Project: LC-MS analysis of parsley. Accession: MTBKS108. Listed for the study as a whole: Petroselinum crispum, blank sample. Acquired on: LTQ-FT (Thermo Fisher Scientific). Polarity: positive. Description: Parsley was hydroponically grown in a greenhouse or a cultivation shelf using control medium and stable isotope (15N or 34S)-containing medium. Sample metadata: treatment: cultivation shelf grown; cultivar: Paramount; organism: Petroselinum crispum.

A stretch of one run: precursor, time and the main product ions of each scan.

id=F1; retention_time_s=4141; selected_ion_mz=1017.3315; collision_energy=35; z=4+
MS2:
{970.8229, 100%}
{1063.6086, 63%}
{1154.8354, 52%}
{1247.7534, 45%}
{1076.7554, 45%}
{998.7867, 39%}
{888.3984, 37%}
{879.3879, 33%}
{985.5007, 32%}
{1155.5914, 26%}
//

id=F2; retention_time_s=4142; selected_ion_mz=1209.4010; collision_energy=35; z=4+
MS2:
{977.7784, 100%}
{579.5153, 91%}
{995.2568, 86%}
{1200.3551, 81%}
{1129.5431, 77%}
{1766.1383, 69%}
{1276.4824, 45%}
{1191.9431, 39%}
{1191.2977, 38%}
{432.4117, 37%}
//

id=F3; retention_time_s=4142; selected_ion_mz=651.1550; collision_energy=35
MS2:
{271.0851, 100%}
{519.2391, 56%}
{565.1450, 6%}
{433.1105, 6%}
{475.0988, 5%}
{633.3157, 4%}
//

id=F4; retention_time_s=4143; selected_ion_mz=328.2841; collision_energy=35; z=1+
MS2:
{310.3181, 100%}
{269.1677, 92%}
{286.1275, 8%}
{287.0665, 4%}
//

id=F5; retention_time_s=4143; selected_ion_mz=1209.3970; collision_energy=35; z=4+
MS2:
{1476.8605, 100%}
{1262.0607, 75%}
{1356.4484, 49%}
{1427.4554, 47%}
{1394.1348, 31%}
{886.6693, 18%}
{1255.4579, 17%}
{1252.6808, 17%}
{1192.6282, 17%}
{1104.7771, 15%}
//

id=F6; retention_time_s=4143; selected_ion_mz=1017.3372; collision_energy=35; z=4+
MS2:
{802.8481, 100%}
{998.3958, 84%}
{1346.6150, 62%}
{837.6124, 57%}
{941.6868, 50%}
{854.5775, 46%}
{787.2754, 46%}
{902.8483, 44%}
{970.7402, 41%}
{1231.8235, 39%}
//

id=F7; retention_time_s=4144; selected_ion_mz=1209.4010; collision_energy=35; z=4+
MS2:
{1148.5914, 100%}
{1450.7582, 77%}
{1163.7231, 60%}
{1191.5574, 57%}
{911.1907, 56%}
{892.7639, 49%}
{1154.5391, 47%}
{1047.5137, 45%}
{893.7749, 43%}
{1164.7208, 31%}
//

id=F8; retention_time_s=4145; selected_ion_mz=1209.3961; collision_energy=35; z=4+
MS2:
{1476.5470, 100%}
{1470.8138, 39%}
{1432.4835, 25%}
{809.1549, 23%}
{1452.0555, 22%}
{1766.2341, 22%}
{1102.9940, 22%}
{1036.7014, 21%}
{645.8343, 19%}
{1172.0358, 19%}
//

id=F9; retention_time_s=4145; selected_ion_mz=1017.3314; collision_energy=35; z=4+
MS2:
{878.6083, 100%}
{1155.7955, 79%}
{997.9272, 70%}
{970.4060, 61%}
{999.3615, 54%}
{1077.1615, 54%}
{1216.1920, 52%}
{570.6661, 51%}
{854.6559, 50%}
{957.3445, 46%}
//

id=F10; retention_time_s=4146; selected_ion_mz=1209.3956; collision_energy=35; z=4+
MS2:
{1476.1082, 100%}
{810.7631, 84%}
{1191.8582, 58%}
{959.4547, 56%}
{582.4630, 50%}
{1643.2438, 40%}
{433.5360, 38%}
{929.3553, 37%}
{776.9785, 28%}
{1095.4719, 27%}
//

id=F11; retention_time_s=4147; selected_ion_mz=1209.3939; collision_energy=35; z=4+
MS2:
{1332.1689, 100%}
{1393.5619, 83%}
{808.6628, 60%}
{1036.6984, 57%}
{884.4835, 50%}
{1325.8993, 50%}
{631.2068, 49%}
{1747.8876, 43%}
{1119.8320, 43%}
{618.3572, 36%}
//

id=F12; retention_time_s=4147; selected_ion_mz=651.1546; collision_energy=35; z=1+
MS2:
{271.0920, 100%}
{519.1434, 65%}
{565.2319, 4%}
{433.0580, 4%}
//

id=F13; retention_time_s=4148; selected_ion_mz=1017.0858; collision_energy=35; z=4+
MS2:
{878.8927, 100%}
{999.3525, 92%}
{1120.1445, 81%}
{914.4487, 70%}
{1216.3212, 66%}
{1183.2686, 62%}
{1063.5758, 59%}
{970.6311, 53%}
{429.5186, 52%}
{1268.8008, 47%}
//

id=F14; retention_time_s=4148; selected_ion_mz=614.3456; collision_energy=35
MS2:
{595.6492, 100%}
{481.2780, 43%}
{568.0574, 42%}
{585.3513, 39%}
{596.4641, 38%}
{578.4002, 31%}
{508.4023, 29%}
{569.5961, 28%}
{582.4910, 27%}
{599.1175, 24%}
//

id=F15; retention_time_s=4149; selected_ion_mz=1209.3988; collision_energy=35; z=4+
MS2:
{1293.2249, 100%}
{969.7893, 91%}
{1139.2616, 70%}
{965.9659, 69%}
{819.1886, 55%}
{1020.2606, 43%}
{824.4955, 35%}
{1336.9492, 35%}
{1507.3597, 31%}
{365.4612, 31%}
//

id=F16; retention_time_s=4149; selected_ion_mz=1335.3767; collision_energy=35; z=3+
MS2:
{1369.6482, 100%}
{1617.0187, 99%}
{1475.3942, 70%}
{1617.8185, 67%}
{663.4377, 56%}
{1243.5359, 48%}
{727.5237, 36%}
{1285.1927, 32%}
{1320.1490, 26%}
{1010.2994, 26%}
//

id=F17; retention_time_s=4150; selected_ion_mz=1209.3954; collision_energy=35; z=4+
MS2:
{1356.5798, 100%}
{1164.4006, 93%}
{1470.3247, 82%}
{1285.1328, 72%}
{1261.6714, 71%}
{654.1798, 66%}
{1476.2836, 58%}
{1602.7408, 57%}
{1052.2676, 50%}
{1157.6115, 49%}
//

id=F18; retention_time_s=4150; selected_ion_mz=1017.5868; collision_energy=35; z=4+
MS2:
{878.9683, 100%}
{1155.5900, 94%}
{740.8142, 82%}
{998.8583, 74%}
{994.3550, 47%}
{1063.6041, 46%}
{1108.9121, 44%}
{946.6237, 44%}
{990.2037, 41%}
{970.5520, 39%}
//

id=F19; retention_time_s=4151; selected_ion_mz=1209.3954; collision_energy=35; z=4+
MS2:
{609.5657, 100%}
{1421.2433, 94%}
{1256.3981, 85%}
{1261.4379, 78%}
{674.0233, 78%}
{1450.9719, 69%}
{1192.1577, 68%}
{1173.6525, 53%}
{1792.1145, 52%}
{640.2511, 50%}
//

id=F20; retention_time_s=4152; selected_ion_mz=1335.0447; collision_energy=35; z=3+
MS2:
{1617.3330, 100%}
{1379.8683, 44%}
{1607.9675, 44%}
{1475.3660, 38%}
{1130.9298, 38%}
{1118.1777, 36%}
{1088.7844, 34%}
{606.1931, 29%}
{1336.7136, 29%}
{1038.8508, 27%}
//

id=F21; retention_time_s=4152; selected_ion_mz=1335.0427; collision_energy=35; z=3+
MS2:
{1475.7720, 100%}
{1618.1030, 68%}
{1419.3864, 65%}
{1617.2830, 41%}
{1370.2788, 40%}
{1167.1943, 37%}
{1476.4132, 29%}
{1477.1102, 28%}
{1369.6255, 25%}
{1318.6516, 17%}
//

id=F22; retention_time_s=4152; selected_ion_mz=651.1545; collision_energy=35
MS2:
{271.1854, 100%}
{519.1810, 59%}
{433.1929, 6%}
{565.1657, 6%}
{633.3098, 4%}
//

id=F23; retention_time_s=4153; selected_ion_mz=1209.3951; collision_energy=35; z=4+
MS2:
{704.8301, 100%}
{1032.0757, 98%}
{917.5336, 82%}
{551.4216, 77%}
{758.1725, 67%}
{1540.8345, 67%}
{1046.3743, 60%}
{810.2562, 57%}
{976.3340, 37%}
{1045.0925, 31%}
//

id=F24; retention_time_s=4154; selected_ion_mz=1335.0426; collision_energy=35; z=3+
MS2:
{1215.2644, 100%}
{1617.5741, 82%}
{1748.8630, 81%}
{1476.7714, 78%}
{905.6748, 57%}
{1276.8987, 56%}
{1608.8508, 50%}
{957.5608, 38%}
{1296.4728, 31%}
{1501.4091, 30%}
//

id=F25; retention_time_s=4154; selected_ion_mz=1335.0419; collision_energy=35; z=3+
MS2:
{983.9330, 100%}
{995.5834, 81%}
{1264.8577, 62%}
//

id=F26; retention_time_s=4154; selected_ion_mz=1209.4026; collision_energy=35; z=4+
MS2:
{1051.1981, 100%}
{1164.3461, 100%}
{1046.7810, 93%}
{720.9625, 59%}
{1191.9707, 58%}
{1589.8192, 33%}
{1229.2760, 24%}
{643.0405, 15%}
//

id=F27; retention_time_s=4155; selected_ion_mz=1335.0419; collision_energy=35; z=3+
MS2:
{1476.5273, 100%}
{1618.1377, 67%}
{1419.4108, 46%}
{1370.1898, 42%}
{1475.7101, 42%}
{1617.4274, 24%}
{1607.8611, 20%}
{1127.7830, 20%}
{1267.5813, 16%}
{1618.8815, 14%}
//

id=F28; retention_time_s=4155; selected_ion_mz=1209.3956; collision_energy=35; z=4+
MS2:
{1120.4369, 100%}
{1471.1847, 91%}
{1451.6901, 90%}
{959.1890, 63%}
{1284.5231, 59%}
{1658.9690, 54%}
{1237.3329, 53%}
{861.9764, 48%}
{950.7372, 48%}
{982.4661, 45%}
//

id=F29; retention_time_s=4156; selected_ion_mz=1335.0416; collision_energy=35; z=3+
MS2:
{1215.2003, 100%}
{1208.8296, 63%}
{1476.2177, 45%}
{1608.8033, 28%}
{1303.9153, 28%}
{1617.4532, 27%}
{733.6458, 25%}
{1038.7170, 18%}
{606.6374, 17%}
{1618.7681, 16%}
//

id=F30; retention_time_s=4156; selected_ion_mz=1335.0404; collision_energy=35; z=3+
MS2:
{1617.5157, 100%}
{1475.9576, 75%}
{1608.8185, 73%}
{1370.3751, 64%}
{1559.6918, 60%}
{1618.1505, 55%}
{1477.3712, 46%}
{1618.7676, 43%}
{1749.5323, 34%}
{1739.9191, 27%}
//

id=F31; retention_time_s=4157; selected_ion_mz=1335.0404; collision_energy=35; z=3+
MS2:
{1415.8109, 100%}
{1276.7975, 21%}
//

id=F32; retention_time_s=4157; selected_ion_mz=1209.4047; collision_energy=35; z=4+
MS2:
{1134.1711, 100%}
{1191.5389, 87%}
{1073.4260, 56%}
{1120.0518, 52%}
{940.8892, 52%}
{1183.4467, 41%}
{1281.5977, 41%}
{1181.5824, 34%}
{1049.9872, 27%}
{1047.2070, 27%}
//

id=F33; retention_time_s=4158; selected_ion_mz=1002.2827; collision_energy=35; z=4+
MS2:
{840.4341, 100%}
{1214.8914, 59%}
{693.5852, 51%}
{913.5892, 47%}
{1080.5969, 46%}
{1369.7832, 42%}
{779.6394, 36%}
{984.3126, 34%}
{1186.4481, 32%}
{855.5154, 28%}
//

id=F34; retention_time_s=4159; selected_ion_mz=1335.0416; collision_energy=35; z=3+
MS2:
{1617.6460, 100%}
{1616.9801, 62%}
{1608.0841, 57%}
{1369.3625, 52%}
{1475.3956, 32%}
{1739.9567, 25%}
{1275.8312, 20%}
{1130.6486, 19%}
{606.3497, 16%}
{1215.2452, 16%}
//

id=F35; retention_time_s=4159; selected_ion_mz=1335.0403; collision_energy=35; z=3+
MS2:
{1617.4480, 100%}
{1618.1605, 78%}
{1608.7386, 77%}
{1369.6235, 59%}
{1419.2216, 46%}
{1072.9065, 31%}
{1245.8093, 30%}
{1318.0125, 28%}
{1127.9939, 27%}
{1475.9781, 25%}
//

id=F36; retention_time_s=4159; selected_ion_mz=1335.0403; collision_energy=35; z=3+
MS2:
{1617.9567, 100%}
{1380.1976, 49%}
{937.3278, 42%}
{1187.3513, 41%}
{1314.6133, 26%}
{1996.3035, 23%}
//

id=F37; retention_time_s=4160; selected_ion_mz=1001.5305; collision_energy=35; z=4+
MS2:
{1080.0842, 100%}
{1165.9072, 97%}
{1214.7266, 90%}
{983.7009, 54%}
{1078.3687, 53%}
{1127.4558, 49%}
{1129.5752, 39%}
{922.9276, 35%}
{791.2809, 32%}
{1215.3650, 30%}
//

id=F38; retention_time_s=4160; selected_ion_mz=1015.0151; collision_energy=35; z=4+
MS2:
{1080.4034, 100%}
{1129.8990, 76%}
{1215.5405, 69%}
{1370.1732, 60%}
{900.6815, 45%}
{1369.2621, 42%}
{981.7653, 41%}
{999.9302, 36%}
{1214.6471, 35%}
{949.8430, 34%}
//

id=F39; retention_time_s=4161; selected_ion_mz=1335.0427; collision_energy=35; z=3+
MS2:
{1617.2654, 100%}
{1127.6212, 68%}
{1559.9955, 43%}
{1690.8325, 43%}
{1475.9182, 40%}
{1607.9188, 29%}
{1618.0272, 28%}
{1609.0958, 27%}
{1876.3419, 25%}
{1267.4448, 24%}
//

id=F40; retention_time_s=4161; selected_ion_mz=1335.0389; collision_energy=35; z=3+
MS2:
{1617.2878, 100%}
{1618.2673, 58%}
{1419.5109, 51%}
{1608.6128, 47%}
{1369.6750, 42%}
{1475.7115, 36%}
{1370.2839, 33%}
{1477.2704, 28%}
{1476.4034, 21%}
{1073.0404, 20%}
//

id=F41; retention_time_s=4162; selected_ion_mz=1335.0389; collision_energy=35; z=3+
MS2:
{1310.2661, 100%}
{1617.2574, 68%}
{1845.6771, 50%}
{1317.2070, 49%}
{622.4662, 28%}
{1624.6611, 18%}
{1236.7500, 15%}
{808.4543, 14%}
{1149.5138, 12%}
//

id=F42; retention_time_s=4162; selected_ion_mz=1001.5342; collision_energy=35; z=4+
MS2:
{840.5890, 100%}
{1166.1547, 27%}
{1078.5063, 22%}
{1215.4954, 18%}
{693.3661, 15%}
{1081.3630, 15%}
{984.6187, 14%}
{1129.5093, 13%}
{822.5127, 13%}
{765.5867, 12%}
//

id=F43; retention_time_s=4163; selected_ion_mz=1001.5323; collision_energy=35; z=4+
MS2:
{1369.6135, 100%}
{914.0029, 99%}
{979.1572, 70%}
{1166.6887, 65%}
{752.4246, 60%}
{1129.8140, 55%}
{879.3860, 48%}
{727.8749, 44%}
{426.0553, 42%}
{779.6139, 40%}
//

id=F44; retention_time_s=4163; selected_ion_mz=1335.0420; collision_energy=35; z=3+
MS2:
{1617.3804, 100%}
{1608.3724, 93%}
{1475.7639, 87%}
{1419.2767, 45%}
{1078.7156, 31%}
{1215.4264, 30%}
{1072.6382, 29%}
{1456.3556, 26%}
{1266.5686, 25%}
{1420.0658, 23%}
//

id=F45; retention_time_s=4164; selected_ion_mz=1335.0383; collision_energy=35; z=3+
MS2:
{1608.6703, 100%}
{1618.2020, 92%}
{1617.3365, 75%}
{1475.6801, 40%}
{1370.7134, 36%}
{623.6206, 21%}
{1369.4600, 20%}
{1609.6093, 20%}
{1419.5228, 20%}
{1420.2990, 18%}
//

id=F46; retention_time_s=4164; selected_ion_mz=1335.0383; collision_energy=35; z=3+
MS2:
{1304.6412, 100%}
{1231.5239, 92%}
{1313.9395, 80%}
{1544.3954, 59%}
{545.4360, 48%}
{1316.4460, 42%}
{1389.5154, 18%}
{1052.2079, 15%}
{1135.0836, 11%}
//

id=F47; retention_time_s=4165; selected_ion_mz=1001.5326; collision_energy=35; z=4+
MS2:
{1166.4868, 100%}
{840.4167, 96%}
{952.2029, 89%}
{983.6798, 79%}
{323.0595, 69%}
{965.5211, 65%}
{1165.7524, 56%}
{985.8955, 49%}
{771.3604, 47%}
{902.5361, 46%}
//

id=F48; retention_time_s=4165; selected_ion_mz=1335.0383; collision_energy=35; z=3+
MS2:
{1618.4058, 100%}
{1609.7982, 73%}
{1609.1475, 62%}
{1476.8838, 52%}
{1619.6631, 36%}
{1370.8033, 31%}
{1370.1479, 31%}
{1128.7549, 23%}
{1748.4768, 19%}
{1419.2590, 19%}
//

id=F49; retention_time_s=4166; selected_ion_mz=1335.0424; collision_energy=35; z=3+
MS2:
{1608.6146, 100%}
{1617.1180, 55%}
{1476.0208, 41%}
{1617.7816, 33%}
{1007.0039, 31%}
{1248.3436, 25%}
{1317.3909, 23%}
{1080.0779, 21%}
{1369.3535, 17%}
{1475.3636, 16%}
//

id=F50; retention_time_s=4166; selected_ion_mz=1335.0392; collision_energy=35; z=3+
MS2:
{1618.0530, 100%}
{1608.6459, 81%}
{1617.2671, 31%}
{1419.1158, 27%}
{1127.6643, 25%}
{1609.5331, 22%}
{1691.2919, 17%}
{1475.7823, 16%}
{1419.7760, 16%}
{1007.3921, 12%}
//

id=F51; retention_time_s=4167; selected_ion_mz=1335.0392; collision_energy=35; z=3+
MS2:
{1476.5626, 100%}
{1390.4832, 95%}
{1391.4492, 92%}
{979.9227, 72%}
{1317.5444, 72%}
{1246.5278, 66%}
{1359.9231, 57%}
{1320.3763, 56%}
{1210.8926, 40%}
{1021.8057, 17%}
//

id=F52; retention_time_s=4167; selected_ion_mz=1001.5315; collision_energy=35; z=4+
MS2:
{914.6105, 100%}
{840.4014, 94%}
{1080.0935, 72%}
{693.3379, 61%}
{983.9352, 52%}
{780.1091, 48%}
{984.7097, 45%}
{716.6425, 42%}
{1434.4042, 37%}
{861.4377, 35%}
//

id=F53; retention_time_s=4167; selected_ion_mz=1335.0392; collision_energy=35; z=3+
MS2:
{1618.7524, 100%}
{1608.6957, 72%}
{1617.8484, 51%}
{1609.4844, 39%}
{1476.7003, 38%}
{1610.2089, 25%}
{1370.8721, 21%}
{1215.7827, 20%}
{1312.3951, 18%}
{1619.7766, 18%}
//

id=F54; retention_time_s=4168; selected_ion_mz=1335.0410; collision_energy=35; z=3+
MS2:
{1617.3134, 100%}
{1608.2245, 42%}
{1476.0475, 35%}
{1475.4338, 26%}
{1829.2639, 25%}
{1369.9908, 24%}
{1419.5065, 20%}
{1748.1097, 20%}
{771.4069, 18%}
{1508.5156, 16%}
//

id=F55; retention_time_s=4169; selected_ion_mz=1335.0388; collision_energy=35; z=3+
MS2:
{1618.2561, 100%}
{1617.3876, 92%}
{1608.7924, 54%}
{1369.6228, 27%}
{1475.8364, 25%}
{1127.8656, 23%}
{1609.5619, 20%}
{1215.0977, 19%}
{1420.0293, 19%}
{1560.1588, 17%}
//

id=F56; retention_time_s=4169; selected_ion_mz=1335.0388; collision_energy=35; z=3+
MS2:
{1234.6191, 100%}
{1353.5217, 53%}
{1241.0896, 19%}
{1272.6428, 15%}
{1264.6865, 12%}
{1317.3024, 11%}
{1011.8635, 11%}
//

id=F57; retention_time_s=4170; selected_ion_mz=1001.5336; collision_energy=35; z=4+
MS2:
{1080.2183, 100%}
{1369.2386, 84%}
{983.2404, 50%}
{986.9561, 48%}
{840.6744, 41%}
{934.8973, 40%}
{923.2065, 39%}
{1078.8831, 37%}
{913.1664, 35%}
{984.0890, 34%}
//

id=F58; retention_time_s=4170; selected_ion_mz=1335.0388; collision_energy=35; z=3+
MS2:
{1618.1713, 100%}
{1609.2389, 51%}
{1476.9302, 36%}
{1419.5663, 35%}
{1128.4858, 31%}
{1079.6580, 30%}
{1619.3901, 27%}
{1370.2458, 23%}
{1371.1215, 22%}
{1561.0516, 19%}
//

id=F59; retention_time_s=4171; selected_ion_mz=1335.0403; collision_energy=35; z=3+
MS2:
{1617.5400, 100%}
{1608.2938, 88%}
{1616.8729, 66%}
{1475.4152, 61%}
{1072.7860, 51%}
{1609.0262, 49%}
{1419.5690, 41%}
{1078.6129, 34%}
{1127.7244, 30%}
{1369.6866, 28%}
//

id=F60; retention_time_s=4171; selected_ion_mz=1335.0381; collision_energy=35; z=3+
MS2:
{1617.4384, 100%}
{1608.9619, 83%}
{1475.6100, 74%}
{1618.1864, 55%}
{1419.0997, 47%}
{1476.4225, 39%}
{1370.0173, 32%}
{1419.7830, 28%}
{771.2299, 15%}
{1369.0099, 15%}
//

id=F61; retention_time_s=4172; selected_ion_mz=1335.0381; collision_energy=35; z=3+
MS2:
{1317.0004, 100%}
{1093.2002, 66%}
{1277.3790, 43%}
{1259.9938, 36%}
{1188.3666, 31%}
{1318.8274, 29%}
{1311.8503, 27%}
{759.4106, 23%}
{1148.5754, 13%}
//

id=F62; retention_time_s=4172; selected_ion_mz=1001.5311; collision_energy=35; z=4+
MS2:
{1166.0590, 100%}
{1080.3632, 78%}
{1215.4773, 60%}
{1078.7556, 58%}
{840.4972, 49%}
{1214.7709, 39%}
{1127.6909, 38%}
{693.3906, 32%}
{771.2496, 26%}
{923.1501, 21%}
//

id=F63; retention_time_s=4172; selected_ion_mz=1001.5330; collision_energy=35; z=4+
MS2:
{1089.1912, 100%}
{849.9138, 86%}
{983.5339, 67%}
{783.7212, 48%}
{941.4274, 47%}
{674.3543, 45%}
{779.4637, 38%}
{871.5632, 35%}
{955.4993, 33%}
{990.1284, 32%}
//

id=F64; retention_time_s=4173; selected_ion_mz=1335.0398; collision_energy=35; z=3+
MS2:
{1617.1493, 100%}
{1608.7537, 69%}
{1608.1345, 57%}
{1418.9760, 52%}
{1369.8257, 41%}
{1215.0402, 35%}
{1419.9751, 31%}
{1299.2194, 31%}
{1559.2159, 30%}
{1369.0620, 26%}
//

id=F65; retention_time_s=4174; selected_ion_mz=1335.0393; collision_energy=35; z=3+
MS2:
{1617.4835, 100%}
{1475.9050, 58%}
{1618.4772, 43%}
{1608.3705, 40%}
{1369.9290, 40%}
{1609.1353, 19%}
{1690.9528, 18%}
{1420.6777, 17%}
{771.2640, 17%}
{1419.3008, 15%}
//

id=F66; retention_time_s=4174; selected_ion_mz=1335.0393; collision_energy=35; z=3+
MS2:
{1312.9041, 100%}
{1353.7886, 78%}
{953.4391, 62%}
{1860.6947, 41%}
{1259.8479, 28%}
{1235.5769, 23%}
{1525.8542, 12%}
//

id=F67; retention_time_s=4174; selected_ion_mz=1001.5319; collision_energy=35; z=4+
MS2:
{840.5892, 100%}
{1078.7208, 53%}
{913.3843, 46%}
{1214.7522, 42%}
{1369.9911, 40%}
{1111.7941, 33%}
{1215.4919, 32%}
{915.5942, 32%}
{994.9514, 27%}
{1165.5372, 27%}
//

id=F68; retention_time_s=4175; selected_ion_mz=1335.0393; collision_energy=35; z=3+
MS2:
{1618.5808, 100%}
{1617.9440, 77%}
{1609.4530, 58%}
{1476.6746, 44%}
{1370.5399, 25%}
{1610.1940, 24%}
{1039.5005, 19%}
{1645.4113, 19%}
{1750.5485, 18%}
{1216.6199, 15%}
//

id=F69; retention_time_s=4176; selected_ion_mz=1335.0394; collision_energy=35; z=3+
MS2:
{1608.1725, 100%}
{1617.3153, 69%}
{1369.9772, 68%}
{1419.4402, 36%}
{1475.9625, 31%}
{1078.7131, 23%}
{1248.7822, 19%}
{1475.1821, 18%}
{1647.3407, 14%}
{1130.0294, 13%}
//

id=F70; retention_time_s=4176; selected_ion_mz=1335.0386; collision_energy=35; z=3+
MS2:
{1617.5253, 100%}
{1476.0681, 86%}
{1419.2054, 75%}
{1370.5317, 68%}
{1618.3270, 60%}
{1608.6490, 50%}
{1609.6082, 39%}
{606.4263, 28%}
{1475.2073, 27%}
{1248.4436, 24%}
//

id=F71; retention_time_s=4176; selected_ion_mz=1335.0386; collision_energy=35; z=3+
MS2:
{1253.9678, 100%}
{1304.3015, 58%}
{1278.9772, 15%}
{1296.4984, 14%}
//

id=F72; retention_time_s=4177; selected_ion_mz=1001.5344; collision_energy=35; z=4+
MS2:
{983.4921, 100%}
{1080.1841, 73%}
{1369.4132, 65%}
{984.4077, 57%}
{840.6196, 37%}
{962.1235, 37%}
{1078.7804, 35%}
{1029.7563, 30%}
{1186.3948, 26%}
{1166.1591, 25%}
//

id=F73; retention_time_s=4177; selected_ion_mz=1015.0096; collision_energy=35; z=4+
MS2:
{1080.8885, 100%}
{1215.5195, 96%}
{950.2401, 85%}
{1369.5831, 83%}
{1130.3802, 74%}
{1080.1267, 62%}
{1214.7457, 61%}
{1129.6221, 55%}
{900.2937, 47%}
{913.6741, 43%}
//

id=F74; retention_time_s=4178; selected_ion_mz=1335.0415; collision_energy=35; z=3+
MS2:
{1608.1937, 100%}
{1475.6500, 89%}
{1127.3879, 64%}
{1617.4487, 42%}
{1609.0614, 37%}
{1314.6050, 29%}
{1072.8804, 26%}
{1033.6290, 21%}
{624.2887, 18%}
{1476.4507, 15%}
//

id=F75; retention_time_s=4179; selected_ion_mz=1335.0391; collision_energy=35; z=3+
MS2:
{1617.4150, 100%}
{1618.1796, 53%}
{1608.6110, 41%}
{1419.3337, 20%}
{1475.7056, 18%}
{1315.0913, 17%}
{1072.9663, 15%}
{1560.6063, 13%}
{1369.4583, 13%}
{1420.1162, 12%}
//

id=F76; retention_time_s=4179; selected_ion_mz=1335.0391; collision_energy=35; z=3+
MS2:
{1318.4911, 100%}
//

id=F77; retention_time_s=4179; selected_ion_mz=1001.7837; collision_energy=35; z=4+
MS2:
{983.5848, 100%}
{549.0316, 51%}
{445.5146, 48%}
{1223.0673, 45%}
{705.3576, 42%}
{1128.5605, 42%}
{423.1153, 41%}
{982.8657, 41%}
{904.9551, 41%}
{945.9520, 40%}
//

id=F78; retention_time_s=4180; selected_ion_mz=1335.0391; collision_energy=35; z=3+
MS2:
{1371.0389, 100%}
{1608.7986, 97%}
{1609.4844, 92%}
{1619.0160, 88%}
{1476.2456, 79%}
{1618.1185, 67%}
{1419.7511, 50%}
{1081.6919, 50%}
{1018.5201, 36%}
{1561.2505, 36%}
//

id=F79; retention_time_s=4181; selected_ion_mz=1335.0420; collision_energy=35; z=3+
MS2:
{1617.4858, 100%}
{1475.8856, 51%}
{1618.2754, 47%}
{1320.2505, 37%}
{1748.6002, 37%}
{1419.0238, 31%}
{1081.6132, 25%}
{1608.1246, 25%}
{897.5371, 24%}
{1186.4375, 22%}
//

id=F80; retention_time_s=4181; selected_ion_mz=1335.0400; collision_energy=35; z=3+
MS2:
{1476.1000, 100%}
{1618.2012, 45%}
{1369.8500, 43%}
{1617.3954, 34%}
{1419.4708, 31%}
{1608.1868, 25%}
{1608.9956, 24%}
{1072.7609, 21%}
{1080.8850, 15%}
{771.0967, 14%}
//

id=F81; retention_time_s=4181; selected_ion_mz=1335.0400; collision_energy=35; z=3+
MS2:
{1316.9905, 100%}
{1253.2825, 34%}
{1629.0704, 28%}
{1353.1292, 25%}
{1174.7957, 19%}
{1122.0809, 17%}
//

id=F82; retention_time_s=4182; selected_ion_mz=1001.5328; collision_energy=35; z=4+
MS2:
{840.4655, 100%}
{1166.1180, 64%}
{1080.2983, 63%}
{1215.1104, 57%}
{1078.7677, 54%}
{693.4523, 44%}
{1129.7961, 42%}
{1127.8937, 38%}
{1186.6663, 37%}
{913.5247, 36%}
//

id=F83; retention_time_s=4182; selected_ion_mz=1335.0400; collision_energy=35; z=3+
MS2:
{1618.2570, 100%}
{1619.0160, 84%}
{1609.5837, 59%}
{1371.5129, 49%}
{1477.6239, 39%}
{1369.6918, 34%}
{1420.0546, 32%}
{1267.5005, 28%}
{1081.0576, 27%}
{1560.9192, 26%}
//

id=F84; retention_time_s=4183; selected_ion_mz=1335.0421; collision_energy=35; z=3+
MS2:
{1560.4025, 100%}
{1369.4314, 93%}
{478.5806, 54%}
{1878.2570, 43%}
//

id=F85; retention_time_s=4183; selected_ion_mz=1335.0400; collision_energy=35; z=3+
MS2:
{1617.8414, 100%}
{1608.7188, 83%}
{1618.5354, 61%}
{1370.2441, 39%}
{1266.6091, 39%}
{1476.8505, 39%}
{1128.0701, 35%}
{1160.4084, 28%}
{1149.2544, 25%}
{1201.3127, 24%}
//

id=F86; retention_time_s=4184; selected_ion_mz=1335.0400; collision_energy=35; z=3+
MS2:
{1288.2820, 100%}
{975.6846, 49%}
{1351.8716, 36%}
//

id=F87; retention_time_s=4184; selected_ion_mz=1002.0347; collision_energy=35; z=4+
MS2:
{1078.4175, 100%}
{1080.3793, 80%}
{983.6710, 40%}
{914.3525, 29%}
{1167.4014, 22%}
{840.5112, 21%}
{923.3611, 20%}
{720.6166, 20%}
{1081.3091, 17%}
{957.4901, 16%}
//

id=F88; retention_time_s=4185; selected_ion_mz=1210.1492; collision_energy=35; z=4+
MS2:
{1047.7123, 100%}
{494.6016, 67%}
{1078.4188, 58%}
{1165.2937, 42%}
{884.3911, 40%}
{1119.5222, 31%}
{1191.3037, 29%}
{1094.0402, 28%}
{1126.1580, 28%}
{646.0396, 28%}
//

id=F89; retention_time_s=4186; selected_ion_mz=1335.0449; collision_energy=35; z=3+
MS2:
{1608.1770, 100%}
{1286.8270, 75%}
{1370.0548, 75%}
{716.3037, 49%}
{1776.3344, 38%}
{1407.0463, 38%}
{1323.9437, 32%}
{1476.4475, 22%}
{1609.3025, 17%}
{753.6776, 15%}
//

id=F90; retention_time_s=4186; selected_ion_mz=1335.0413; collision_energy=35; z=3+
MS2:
{1617.4963, 100%}
{1608.8910, 68%}
{1370.1694, 46%}
{1419.9430, 46%}
{1618.3895, 25%}
{1006.8475, 25%}
{1215.8862, 23%}
{1475.0096, 16%}
{1574.2819, 15%}
{1822.8485, 12%}
//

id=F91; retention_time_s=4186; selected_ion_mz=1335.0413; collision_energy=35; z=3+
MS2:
{1709.0045, 100%}
{1014.7626, 89%}
//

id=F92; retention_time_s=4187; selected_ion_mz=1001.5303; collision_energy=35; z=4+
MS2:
{1165.7849, 100%}
{1078.3092, 79%}
{1129.7378, 66%}
{1215.1326, 62%}
{1080.6305, 58%}
{983.4431, 51%}
{1186.3846, 33%}
{840.7324, 28%}
{1266.6781, 25%}
{965.4551, 23%}
//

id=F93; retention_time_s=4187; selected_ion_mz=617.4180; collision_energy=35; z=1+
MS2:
{525.4626, 100%}
{599.5895, 31%}
{221.1973, 13%}
{581.5602, 8%}
{511.5143, 5%}
{364.2516, 4%}
{247.0730, 4%}
{431.2999, 4%}
{233.0633, 4%}
{223.1690, 3%}
//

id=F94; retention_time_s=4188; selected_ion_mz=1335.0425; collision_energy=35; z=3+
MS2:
{1121.6169, 100%}
{1165.5840, 50%}
{923.0404, 40%}
{1617.2031, 36%}
{1036.4143, 32%}
{1139.4076, 27%}
{1475.5880, 27%}
{1748.4476, 24%}
{1202.3486, 21%}
{1749.5110, 18%}
//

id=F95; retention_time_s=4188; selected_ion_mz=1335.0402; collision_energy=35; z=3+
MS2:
{1419.5182, 100%}
{1617.5394, 90%}
{1370.4358, 46%}
{1369.5211, 45%}
{1475.8785, 40%}
{624.8767, 34%}
{1608.3365, 33%}
{1618.3903, 28%}
{1248.8369, 24%}
{1215.9487, 22%}
//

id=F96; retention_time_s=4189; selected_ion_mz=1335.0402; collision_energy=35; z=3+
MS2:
{1163.9858, 100%}
{1112.2260, 72%}
{1817.9934, 47%}
{680.8201, 20%}
//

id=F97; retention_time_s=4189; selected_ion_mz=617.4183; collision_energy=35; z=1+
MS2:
{525.4179, 100%}
{599.4995, 31%}
{221.2228, 14%}
{581.5699, 8%}
{598.7352, 6%}
{511.4750, 5%}
{391.3668, 5%}
{233.1847, 4%}
{364.3618, 4%}
{431.3138, 4%}
//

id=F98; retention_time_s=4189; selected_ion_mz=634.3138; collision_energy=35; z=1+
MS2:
{505.2307, 100%}
{359.2148, 84%}
{313.2115, 27%}
{488.4256, 19%}
{402.3677, 16%}
{559.4608, 15%}
{385.3798, 14%}
{209.0405, 13%}
{295.1598, 12%}
{616.4565, 9%}
//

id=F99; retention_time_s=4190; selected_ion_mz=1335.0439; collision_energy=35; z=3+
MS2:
{1475.6864, 100%}
{1248.6458, 92%}
{787.3511, 56%}
{1303.8611, 48%}
{1418.8866, 47%}
{1240.8062, 46%}
{1647.3445, 39%}
{848.8038, 35%}
{588.3948, 35%}
{1005.8206, 34%}
//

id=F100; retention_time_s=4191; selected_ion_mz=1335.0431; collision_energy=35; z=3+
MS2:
{1617.5724, 100%}
{1618.2662, 53%}
{1419.6710, 48%}
{1369.4058, 46%}
{1370.2729, 30%}
{1080.7300, 25%}
{1476.4652, 24%}
{1626.6785, 20%}
{1054.7047, 19%}
{1035.6252, 17%}
//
